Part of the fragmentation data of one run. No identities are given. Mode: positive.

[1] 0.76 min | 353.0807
97.1032 8
101.0584 12
103.0727 12
129.0739 12
140.0688 8
155.8575 11
193.1938 8
215.0279 7
254.0679 8
263.9366 9
292.9469 7
293.1213 8
317.2539 12
341.8751 10
351.1850 7
351.2136 11
351.2483 7
353.0807 100

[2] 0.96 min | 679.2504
165.0643 4
188.0745 9
205.1082 4
215.0591 6
308.2919 5
329.2029 4
331.0883 5
336.8387 5
337.1029 48
338.1102 17
339.1081 8
345.1268 5
365.1352 100
365.2157 5
366.1373 34
366.3182 4
367.1425 7
427.8962 5

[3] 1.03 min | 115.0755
77.0457 20
81.9529 10
96.0480 29
106.8932 26
115.0781 100

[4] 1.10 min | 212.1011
105.0336 28
106.0371 4
149.0604 100
150.0620 16

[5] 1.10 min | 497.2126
127.0043 8
150.0676 7
173.0583 8
185.0810 8
188.0764 7
227.0886 12
233.0782 8
241.1253 10
261.1125 11
311.1820 8
319.0543 7
337.1040 100
338.1081 30
339.0583 8
365.1345 8
366.1095 7
473.1463 8
482.0124 7

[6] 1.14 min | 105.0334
104.0494 18
105.0332 100
105.0688 26

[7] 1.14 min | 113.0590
85.0627 55
95.0497 69
96.0558 16
108.8731 13
113.0580 100

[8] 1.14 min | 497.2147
137.0592 4
141.0629 4
159.1123 5
167.0617 4
185.0813 7
201.0491 4
220.0700 5
225.1086 5
227.0783 4
262.1143 5
267.1230 5
311.1046 5
318.1032 5
337.1037 100
338.0301 4
338.1071 14
339.1101 7
365.1336 12

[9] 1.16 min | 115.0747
97.0626 30
98.1044 9
115.0744 100

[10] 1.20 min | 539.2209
129.0870 11
163.0784 10
166.0850 10
223.0376 9
225.0714 10
225.1086 23
226.1148 8
235.0368 10
245.0082 9
290.3219 9
295.1035 10
322.1256 9
337.1050 100
338.1089 31
365.1290 17
383.1329 9
431.0850 8
464.2892 9

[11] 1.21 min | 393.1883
114.1500 12
181.0866 10
183.0964 15
184.1075 9
188.0706 14
198.0530 11
201.0395 9
209.0804 11
213.1147 11
233.0776 100
234.0804 19
257.0924 11
261.1130 15
262.1157 11
275.1586 10
279.9638 10
304.9784 10
314.1625 12

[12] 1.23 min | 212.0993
105.0332 44
106.0373 8
149.0597 100
150.0614 7

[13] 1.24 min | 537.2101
105.0658 10
146.0549 8
158.9194 8
213.0439 8
222.1273 9
223.0981 16
225.0819 8
225.1106 24
250.0434 10
325.2157 9
337.1035 100
338.1085 31
339.1158 13
348.1361 8
351.1356 9
359.1182 8
365.1284 9
366.1488 14

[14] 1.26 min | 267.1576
109.0662 46
111.0452 64
131.0868 57
132.0992 45
136.0720 57
149.1024 50
184.1021 54
189.1311 41
201.0209 48
204.1842 48
207.1032 43
209.0789 43
217.0784 50
220.9852 43
227.0844 44
231.0617 57
231.1373 43
267.1540 100

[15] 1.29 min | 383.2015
99.0459 36
139.1759 34
153.0605 39
173.0739 42
175.1302 39
183.0980 91
184.1047 37
190.0727 34
206.1032 39
223.0956 81
225.1086 100
228.1250 34
263.0769 37
267.1296 34
271.0131 34
297.1218 39
331.2152 34
375.1136 34

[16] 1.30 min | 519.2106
146.0620 14
163.0738 16
188.0686 100
189.0721 35
195.0597 14
195.0792 16
205.0970 88
206.1001 31
228.0888 18
233.0796 13
239.1259 15
249.1168 13
281.1389 14
309.1372 13
337.1044 62
359.0952 17
389.1050 14
517.1461 18

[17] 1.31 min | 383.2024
102.0536 19
158.0809 21
163.0580 20
174.1450 23
182.0659 20
183.0982 82
184.0993 22
188.0715 18
205.0968 20
219.1332 22
223.0950 100
223.1385 30
224.0361 24
225.0731 22
225.1061 68
232.0204 21
249.1387 18
250.0746 20

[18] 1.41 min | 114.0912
96.0910 14
114.0906 100

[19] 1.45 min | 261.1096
86.0938 22
99.0479 24
101.0501 20
114.0863 22
116.0331 20
132.1045 28
142.8297 21
144.1090 21
145.0836 22
160.1245 22
169.0830 21
180.0200 21
189.0820 24
198.1174 35
243.1667 20
244.1255 33
245.0706 23
261.1130 100

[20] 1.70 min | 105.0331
104.0677 14
105.0318 100
105.0723 23
105.0882 8

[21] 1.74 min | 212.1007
105.0336 29
149.0596 100
150.0619 17
167.0676 5
195.1216 5

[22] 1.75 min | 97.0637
97.0403 44
97.0641 100

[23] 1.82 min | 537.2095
141.0897 7
149.0707 7
177.1006 8
185.1148 7
198.0892 8
206.0602 7
223.0940 7
225.1091 12
232.1052 7
283.1516 7
317.1678 7
337.1036 100
338.1086 20
350.1451 7
365.1382 24
391.1152 6
423.0294 6
429.2338 8

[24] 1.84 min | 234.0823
95.0492 37
97.0833 29
105.0319 29
107.0822 28
112.9531 28
129.0554 27
131.0025 26
155.0737 26
158.9945 24
160.9858 29
179.1024 25
181.0874 29
196.9884 26
198.1424 29
199.0998 24
199.1379 30
217.1038 34
234.0840 100

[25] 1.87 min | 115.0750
97.0647 68
115.0766 100

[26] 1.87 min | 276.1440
114.0142 25
117.0568 28
127.0805 24
132.0651 26
132.1021 27
139.0845 31
141.0890 24
149.0806 29
151.0189 25
162.0388 100
167.1038 25
180.1135 25
207.1377 26
223.0913 33
223.1304 24
225.1517 27
241.1473 27
276.1455 71

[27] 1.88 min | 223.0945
94.0732 6
95.0475 5
99.0836 7
106.0646 5
107.0886 5
117.0589 4
136.0513 5
137.0385 5
137.0571 5
149.0936 11
177.1089 5
179.1039 5
188.8062 6
205.1262 8
207.1483 5
209.1308 5
213.0557 5
223.0959 100

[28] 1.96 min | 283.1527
89.0594 28
97.0657 14
99.0419 24
107.0884 12
113.0609 14
126.1007 13
141.0345 16
153.8681 13
162.1101 12
174.0427 12
223.0960 24
224.0659 13
239.1505 12
259.0306 14
265.0820 13
265.1455 12
267.1203 28
283.1505 100

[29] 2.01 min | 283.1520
99.0420 25
109.0631 25
126.1008 30
133.0858 41
133.1064 29
157.8187 26
171.0765 30
185.0825 28
190.1248 28
204.8864 31
215.0214 27
223.0960 36
247.1274 25
247.1383 28
265.0123 26
265.1471 34
270.0878 25
283.1515 100

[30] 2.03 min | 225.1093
86.0924 9
90.0640 10
107.0843 10
120.0848 10
123.0779 17
137.0965 11
139.0761 10
148.1088 9
151.1145 10
159.0797 9
163.1114 14
190.0370 12
197.0108 11
207.0999 20
207.1409 13
209.0730 10
209.0989 10
225.1090 100

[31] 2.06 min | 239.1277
86.0980 18
89.0070 19
105.0319 60
107.0453 19
109.1077 19
124.1197 20
159.0823 18
163.0743 100
164.0788 37
173.7938 20
175.1065 19
199.0249 22
201.0238 17
205.1198 18
221.1140 20
223.0981 19
231.1252 20
239.1252 50

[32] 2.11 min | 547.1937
159.0722 5
163.0771 8
165.0565 5
186.1431 6
221.1269 6
233.0793 15
283.1547 8
285.1629 7
300.1411 6
313.1590 5
325.1186 6
334.0864 5
337.1026 100
338.1085 29
339.1098 10
365.1351 8
382.6894 6
509.1535 5

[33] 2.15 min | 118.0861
113.9642 16
118.0868 100

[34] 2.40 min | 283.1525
81.0359 6
125.0587 12
137.0966 6
167.1068 6
191.1037 8
203.1119 8
207.1059 6
209.1209 8
223.0901 6
226.0790 6
231.1342 7
238.1496 6
249.1443 9
253.1396 11
265.1444 20
267.1185 8
281.1382 7
283.1522 100

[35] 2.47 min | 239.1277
99.0836 46
105.0333 86
105.0719 43
108.0803 43
118.0978 46
121.0724 46
141.0907 77
143.1071 68
163.0771 100
167.0652 42
170.0719 44
181.0843 59
181.1266 49
207.1433 45
221.1183 73
223.1335 92
223.1727 47
239.1310 85

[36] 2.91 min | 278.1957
122.0994 16
125.0958 23
131.0900 16
143.1055 21
149.0635 16
153.0728 16
159.0648 27
161.1095 17
185.1366 16
223.1268 16
234.1054 15
243.1242 18
243.1594 100
244.1610 38
245.0753 15
245.1414 22
261.1187 26
261.1884 22

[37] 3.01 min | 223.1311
109.0650 12
109.0994 12
123.1163 17
125.0983 12
143.1220 14
149.0562 19
161.1334 12
165.0905 16
173.0739 13
177.0902 12
179.1052 13
183.1001 13
189.1256 17
194.0921 12
205.0917 13
205.1236 21
207.1367 17
223.1324 100

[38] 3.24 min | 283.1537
95.0467 9
99.0420 11
110.0713 10
111.1165 9
113.0590 9
121.0606 8
149.1049 9
165.0909 12
165.1259 15
197.0808 10
207.1405 9
223.0911 9
236.1661 10
247.1344 12
247.1663 12
249.1500 13
265.1395 13
283.1516 100

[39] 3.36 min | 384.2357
99.0473 7
141.0617 5
141.0866 8
169.0844 5
181.0842 5
183.0992 7
207.0746 4
208.0873 4
218.1252 5
235.0583 4
291.1965 5
302.1662 4
329.1647 5
347.1868 5
351.2197 6
365.2021 5
382.2214 13
384.2353 100

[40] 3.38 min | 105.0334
104.8620 6
104.9312 6
105.0333 100
105.0693 10

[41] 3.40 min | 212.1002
105.0331 35
149.0605 100
150.0634 10

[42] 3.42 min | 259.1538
121.1008 23
123.0808 25
137.0974 21
139.1098 20
143.1077 22
169.1242 20
187.1334 34
187.1570 17
189.1256 20
205.1261 17
207.1343 34
223.1405 17
225.1136 29
225.1508 33
229.1559 16
241.1470 28
242.1449 19
259.1558 100

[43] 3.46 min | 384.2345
99.0465 30
121.0429 23
123.0413 23
133.1017 31
176.0758 20
183.1005 29
184.0714 73
199.1033 33
209.1161 29
218.1240 25
225.1116 23
269.1508 21
309.2143 28
349.1676 29
351.2140 26
365.1868 25
382.2217 55
384.2334 100

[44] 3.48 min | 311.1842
99.0445 74
125.0599 51
127.0763 76
127.1089 59
131.0840 44
149.1295 51
151.0725 51
159.0824 44
173.1313 51
193.1612 69
207.1356 46
211.1729 65
233.1544 47
257.1627 46
275.1976 86
293.1719 91
293.2122 80
309.1671 100

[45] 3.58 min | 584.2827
143.1072 8
169.1001 5
181.0497 15
184.0733 100
185.0745 8
209.1490 4
267.1524 5
281.1802 4
283.1642 6
325.1941 6
581.2971 7
581.3681 6
582.2773 5
582.2961 4
582.3109 4
582.3286 5
582.3630 4
584.2831 65

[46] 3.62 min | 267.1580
94.9893 10
99.0796 11
105.0719 10
121.0999 12
125.0961 17
149.0782 11
149.0976 15
155.1027 10
183.0982 11
189.1327 10
191.1095 24
203.1419 16
207.1343 15
209.1153 10
236.0377 10
249.1489 25
251.1405 14
267.1560 100

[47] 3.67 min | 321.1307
95.0492 19
109.0993 21
115.0735 19
119.0898 21
121.0404 28
123.0400 32
157.0877 21
163.1075 25
169.1293 19
195.1014 20
196.0827 19
251.2044 22
265.1595 20
284.1634 23
296.1766 21
303.1787 31
304.1768 31
321.1278 100

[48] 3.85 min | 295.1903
82.9548 43
111.0807 38
125.0608 35
161.1173 37
171.0927 41
173.1264 55
189.1287 53
193.1263 41
209.1169 63
213.1632 36
236.1448 69
259.1631 62
277.1509 44
277.1795 100
279.1931 43
285.1534 41
293.1761 38
295.1931 98

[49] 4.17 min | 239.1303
105.0336 49
117.0914 30
163.0775 100
164.0792 20
239.1277 7

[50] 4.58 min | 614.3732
132.0649 28
143.1046 47
163.0588 66
167.1456 30
237.1000 32
237.2217 45
255.2285 100
273.2424 38
325.1940 37
331.9934 30
408.2304 30
435.2927 29
565.3455 29
577.3176 34
581.2969 37
599.2985 39
611.3342 37
612.3380 29

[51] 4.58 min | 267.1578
95.0822 16
109.0599 16
123.1185 16
124.1086 16
134.0898 17
135.0814 21
137.0570 17
149.1266 15
153.0900 17
189.0956 16
204.0706 19
228.0890 17
231.1372 16
238.1342 20
248.0044 16
249.1452 28
250.1880 20
267.1562 100

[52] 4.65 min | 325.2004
81.0682 45
97.1031 46
107.0859 44
111.0767 43
125.0629 78
145.0526 45
164.0447 44
165.0928 66
211.0873 53
211.1278 47
225.1180 44
227.1297 44
240.1665 49
289.1743 60
291.1919 88
307.1926 100
309.1728 55
325.2018 72

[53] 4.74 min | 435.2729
133.1069 10
139.0505 9
149.0975 8
162.0887 7
175.1118 8
217.1411 7
227.1281 20
229.1412 9
245.1360 16
399.2399 19
400.2381 8
415.2330 8
416.2448 8
417.2703 11
419.2053 8
433.2238 8
433.2577 27
435.2731 100

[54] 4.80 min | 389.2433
109.0994 15
126.1008 17
139.0493 32
139.0704 17
163.1107 23
171.0713 17
183.1037 17
187.1082 24
189.1189 15
225.1131 15
263.1549 15
265.8479 15
355.2140 24
370.2287 16
371.2248 19
387.1795 19
387.2269 18
389.2439 100

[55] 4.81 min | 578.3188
157.0904 32
163.1111 42
199.0957 39
213.1108 91
227.1257 64
231.1226 34
267.1574 36
337.1075 68
338.1059 43
365.1398 32
387.1994 100
435.2354 42
464.2705 32
541.3152 39
543.2864 52
559.3221 33
559.3588 53
575.3160 83

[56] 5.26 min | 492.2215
89.0588 22
117.0875 28
149.0245 40
163.0752 100
164.0769 27
169.0855 20
189.0546 23
221.1193 21
221.1506 16
222.1179 18
237.0771 22
275.2047 18
295.1162 22
433.2257 17
472.3545 16
473.2680 17
475.2682 20
490.2942 22

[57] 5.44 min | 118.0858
91.0515 33
118.0863 100

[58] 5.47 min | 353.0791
93.0695 22
107.0824 28
121.1000 21
125.0940 25
144.1084 22
158.1112 24
159.1290 24
167.1064 28
170.0901 24
183.1703 28
195.1795 26
197.1151 25
235.1561 22
238.1467 28
255.2188 26
293.1403 24
351.2415 24
353.0814 100

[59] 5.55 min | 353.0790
88.1128 28
95.0847 29
109.0641 28
123.0833 33
127.1163 30
131.0641 33
138.1296 31
148.1186 31
149.0636 33
205.1882 32
211.1507 30
217.1283 31
225.1595 32
227.1444 29
235.1102 32
325.6532 33
351.2136 82
353.0795 100

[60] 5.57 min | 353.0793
81.0718 36
85.0683 31
91.0555 32
99.0461 40
99.0619 32
99.0797 38
101.0615 32
109.1001 33
120.0807 35
128.0708 33
133.1021 60
147.1189 40
207.1693 35
261.2241 39
281.2163 32
290.1803 36
351.2122 88
353.0750 100

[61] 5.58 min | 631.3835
125.0963 6
149.0600 100
150.0614 7
153.1259 6
167.1053 6
213.1111 9
227.1273 7
281.2505 20
299.2572 32
315.1237 7
317.2094 6
319.1846 6
337.1052 16
397.2327 7
415.2351 6
613.3489 8
629.3248 13
629.4034 12

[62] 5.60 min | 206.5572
77.0614 50
99.0815 39
105.0314 100
105.0780 5
106.0368 52
107.0371 40
109.0745 38
153.9915 37
164.9830 51
165.1181 61
179.0016 40
189.1558 50
195.0542 59
196.1107 40
197.0165 38
197.9523 30
204.0520 64

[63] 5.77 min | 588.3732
83.0482 19
95.0483 21
149.0610 100
167.1063 19
209.1166 19
227.1283 36
231.1256 17
243.1577 30
315.1274 22
337.1043 53
351.1223 24
399.2376 20
401.2215 27
429.2325 16
515.3401 17
570.3500 22
573.3180 16
588.3709 41

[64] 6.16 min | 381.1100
90.0567 13
93.0695 14
123.0812 14
125.0607 14
163.1524 14
165.1261 14
168.1694 13
175.0148 24
193.1576 16
207.1407 15
215.8445 13
223.1747 14
243.2105 15
249.1801 13
322.3107 24
343.6964 13
365.3060 15
381.1111 100

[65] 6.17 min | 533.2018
105.0329 27
149.0598 13
160.9923 11
163.0753 40
164.0780 6
179.0021 8
193.0871 8
197.0112 6
245.1391 6
301.1117 7
362.1285 100
363.1304 14
381.0952 9
382.1020 6
399.1107 12
503.1395 15
504.1415 9
531.3658 20

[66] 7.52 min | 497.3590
102.0700 9
132.1109 9
189.1561 9
221.1599 10
245.1368 31
311.2622 9
315.1786 13
362.8918 9
381.2764 27
424.2846 9
439.3224 13
439.9342 9
440.3349 10
462.3786 9
479.3896 14
481.3533 12
495.3488 20
497.3592 100

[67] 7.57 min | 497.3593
95.0501 6
111.0494 5
119.0893 7
121.1021 5
207.0988 10
227.1291 6
277.2135 8
311.2592 6
329.3008 5
357.2222 5
381.2810 6
477.3518 5
479.3402 5
479.3872 6
481.3456 8
494.4069 6
495.3445 15
497.3609 100

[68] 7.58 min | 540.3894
81.0687 16
83.0477 11
94.0721 10
95.0470 14
97.0648 10
101.0610 17
107.0860 18
109.0670 10
111.0808 17
121.0693 9
133.0980 10
135.1166 16
137.1333 12
139.0745 23
269.2445 17
270.2447 10
537.3385 11
540.3900 100

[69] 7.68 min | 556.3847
75.0447 60
137.1330 32
177.1125 50
217.0491 32
231.1373 31
233.0785 36
254.2623 36
277.2167 39
278.2370 31
355.2711 34
507.3708 36
535.4013 31
538.4271 46
553.3091 33
553.3726 79
554.4205 39
554.4663 39
556.3831 100

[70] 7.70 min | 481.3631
129.0540 3
133.0826 8
152.1051 4
195.1374 4
239.2395 5
257.2579 3
259.1635 8
337.1040 5
383.3321 6
399.3336 3
409.3525 3
415.3571 6
425.3711 3
465.3776 10
466.3864 5
479.3012 4
479.3493 19
481.3650 100

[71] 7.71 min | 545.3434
109.1026 13
123.0414 71
141.0510 15
177.0534 34
223.0581 25
229.1591 12
243.1711 17
251.0526 20
269.0684 16
311.1466 19
313.2713 18
325.1274 25
325.2035 16
381.1910 30
527.3915 17
543.3647 35
543.4075 16
545.3439 100

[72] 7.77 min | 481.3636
109.0639 5
109.0971 4
133.0864 6
193.0796 5
239.1503 6
239.2333 5
337.1038 4
383.3301 35
383.3706 5
384.3339 7
385.3340 4
397.3065 5
446.3715 4
465.3759 8
466.3747 8
478.3482 4
479.3397 14
481.3655 100

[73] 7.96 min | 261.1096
83.0833 24
121.1546 7
124.9627 21
131.0868 16
167.0728 15
167.1037 13
171.7923 3
207.1341 19
209.1565 23
219.1216 13
233.2181 12
242.1449 17
244.1131 11
245.1079 20
249.7637 2
261.1129 100

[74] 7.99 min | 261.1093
109.0267 13
159.1123 11
165.0900 11
176.0626 12
183.1324 8
201.1618 10
207.1517 14
213.0641 6
222.1153 8
225.1474 12
227.1682 8
249.9836 5
261.1092 100

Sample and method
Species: Homo sapiens
Mass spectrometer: maXis
Preparation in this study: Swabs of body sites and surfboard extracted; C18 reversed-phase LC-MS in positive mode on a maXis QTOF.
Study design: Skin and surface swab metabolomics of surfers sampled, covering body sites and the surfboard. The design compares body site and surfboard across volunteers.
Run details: material: skin swab: Ear; method: C18 reversed phase, positive mode, maXis
Project: Surferbiome Ireland
MassIVE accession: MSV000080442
